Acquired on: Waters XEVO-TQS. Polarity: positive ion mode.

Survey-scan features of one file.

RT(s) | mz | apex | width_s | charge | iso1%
554 | 686.755 | 2.5e7 | 18 | - | -
555 | 240.394 | 2.5e7 | 10 | - | -
557 | 712.422 | 2.9e7 | 45 | - | -
558 | 834.354 | 2.7e7 | 10 | - | -
560 | 240.074 | 2.8e7 | 34 | - | -
560 | 760.683 | 2.6e7 | 10 | - | -
563 | 750.890 | 2.9e7 | 9 | - | -
564 | 686.883 | 2.8e7 | 8 | - | -
564 | 694.436 | 2.8e7 | 11 | - | -
565 | 487.685 | 2.8e7 | 49 | - | -
565 | 240.138 | 2.7e7 | 21 | - | -
568 | 327.330 | 2.7e7 | 11 | - | -
571 | 240.202 | 3.2e7 | 139 | - | -
571 | 240.266 | 2.9e7 | 22 | - | -
572 | 612.313 | 2.8e7 | 22 | - | -
573 | 240.330 | 2.9e7 | 47 | - | -
574 | 686.563 | 2.6e7 | 13 | - | -
578 | 750.826 | 2.8e7 | 27 | - | -
580 | 686.947 | 2.8e7 | 17 | - | -
580 | 750.954 | 2.7e7 | 35 | - | -
580 | 686.691 | 2.4e7 | 7 | - | -
581 | 686.755 | 3.0e7 | 8 | - | -
584 | 515.850 | 2.7e7 | 5 | - | -
585 | 712.422 | 2.5e7 | 10 | - | -
586 | 834.354 | 2.9e7 | 15 | - | -
587 | 750.890 | 3.0e7 | 21 | - | -
587 | 734.184 | 2.7e7 | 14 | - | -
587 | 750.826 | 2.7e7 | 13 | - | -
587 | 751.018 | 2.6e7 | 35 | - | -
